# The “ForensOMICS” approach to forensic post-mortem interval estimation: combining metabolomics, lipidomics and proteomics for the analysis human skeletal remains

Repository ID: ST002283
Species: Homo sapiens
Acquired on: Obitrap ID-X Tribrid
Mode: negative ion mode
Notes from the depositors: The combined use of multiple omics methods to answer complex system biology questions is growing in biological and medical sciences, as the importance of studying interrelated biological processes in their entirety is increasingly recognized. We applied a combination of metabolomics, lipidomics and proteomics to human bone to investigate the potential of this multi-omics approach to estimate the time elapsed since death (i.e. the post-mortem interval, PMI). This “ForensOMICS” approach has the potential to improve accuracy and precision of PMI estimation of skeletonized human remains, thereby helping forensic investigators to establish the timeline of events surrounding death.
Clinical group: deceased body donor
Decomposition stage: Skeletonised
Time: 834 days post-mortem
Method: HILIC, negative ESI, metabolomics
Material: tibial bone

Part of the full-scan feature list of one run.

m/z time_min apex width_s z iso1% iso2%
753.535 3.35 1.8e5 5 1 41 13
1023.569 3.35 1.8e5 6 - - -
569.334 3.35 1.6e5 10 - - -
620.453 3.35 1.6e5 9 - - -
675.387 3.35 1.1e5 11 1 53 -
511.173 3.35 1.1e5 9 - - -
807.582 3.35 9.5e4 8 - - -
431.191 3.35 8.0e4 7 - - -
606.321 3.35 5.9e4 9 - - -
642.375 3.35 5.4e4 12 - - -
525.377 3.35 5.3e4 6 - - -
979.483 3.35 5.2e4 5 1 86 -
741.640 3.35 5.1e4 4 - - -
586.324 3.35 4.9e4 7 - - -
1027.486 3.35 4.2e4 5 1 70 -
519.276 3.35 4.0e4 7 - - -
648.368 3.36 9.0e4 13 - - -
561.302 3.36 6.0e4 9 - - -
740.602 3.36 4.2e4 5 - - -
584.396 3.36 3.7e4 9 - - -
521.336 3.37 2.1e5 5 1 45 -
544.419 3.37 1.9e5 5 1 28 -
592.294 3.37 1.2e5 6 1 46 -
517.401 3.37 1.1e5 4 1 35 -
839.571 3.37 9.6e4 6 1 58 -
517.472 3.37 9.6e4 4 1 30 -
639.380 3.37 8.7e4 6 1 47 -
1025.488 3.37 6.5e4 5 - - -
542.367 3.37 5.3e4 7 - - -
707.367 3.37 5.1e4 7 1 54 -
559.305 3.37 4.7e4 6 - - -
643.374 3.37 4.6e4 5 - - -
404.289 3.37 3.9e4 7 - - -
475.155 3.37 3.7e4 13 - - -
557.431 3.37 3.6e4 5 - - -
675.502 3.38 1.5e5 6 1 58 -
402.161 3.38 1.5e5 5 1 28 33
380.294 3.38 1.4e5 6 - - -
961.575 3.38 1.1e5 5 - - -
411.268 3.38 8.8e4 7 - - -
439.352 3.38 6.6e4 11 - - -
983.627 3.38 6.3e4 11 - - -
560.309 3.38 5.9e4 7 - - -
551.465 3.38 5.7e4 7 - - -
452.860 3.38 5.5e4 14 - - -
650.455 3.38 5.4e4 7 - - -
538.326 3.38 5.2e4 5 - - -
743.506 3.38 5.2e4 6 - - -
981.481 3.38 5.0e4 5 - - -
660.522 3.38 3.8e4 5 - - -
484.325 3.38 3.7e4 13 - - -
753.156 3.38 3.5e4 9 - - -
471.156 3.38 3.5e4 6 - - -
519.320 3.39 1.5e5 5 1 30 -
411.382 3.39 1.5e5 6 1 37 -
571.393 3.39 1.4e5 6 1 39 -
390.890 3.39 1.3e5 12 - - -
466.300 3.39 1.1e5 8 - - -
500.334 3.39 9.8e4 11 - - -
621.458 3.39 7.2e4 11 1 43 -
987.614 3.39 6.7e4 3 - - -
438.287 3.39 6.6e4 7 - - -
543.487 3.39 5.9e4 13 - - -
477.156 3.39 5.8e4 5 - - -
422.111 3.39 5.7e4 9 - - -
689.391 3.39 4.9e4 9 - - -
409.288 3.39 4.1e4 5 - - -
406.268 3.39 4.1e4 7 - - -
607.442 3.39 4.0e4 5 - - -
371.235 3.39 3.9e4 5 - - -
352.263 3.39 3.9e4 7 - - -
381.193 3.40 1.8e5 6 1 28 -
1141.654 3.40 1.8e5 6 1 69 29
439.282 3.40 1.6e5 6 1 22 33
993.655 3.40 1.5e5 6 1 68 23
384.289 3.40 1.2e5 10 1 25 -
479.372 3.40 1.1e5 6 1 31 -
623.472 3.40 1.1e5 5 1 38 -
731.620 3.40 1.1e5 6 1 49 -
825.556 3.40 9.9e4 6 1 58 -
835.611 3.40 9.4e4 5 1 63 -
729.622 3.40 9.1e4 6 1 75 -
613.442 3.40 6.7e4 5 - - -
515.348 3.40 6.5e4 7 - - -
397.087 3.40 6.5e4 5 - - -
549.195 3.40 6.4e4 7 - - -
583.213 3.40 6.2e4 10 - - -
451.174 3.40 5.4e4 7 - - -
361.124 3.40 4.7e4 8 - - -
513.298 3.40 4.4e4 5 - - -
815.523 3.40 4.2e4 9 - - -
375.256 3.40 4.0e4 9 - - -
666.450 3.40 3.9e4 5 - - -
376.105 3.40 3.9e4 7 - - -
1021.598 3.41 1.4e5 6 1 96 -
641.373 3.41 1.1e5 12 - - -
691.534 3.41 1.0e5 7 1 63 -
510.387 3.41 1.0e5 7 1 36 -
660.398 3.41 8.8e4 10 1 34 -
557.336 3.41 8.2e4 7 1 54 -
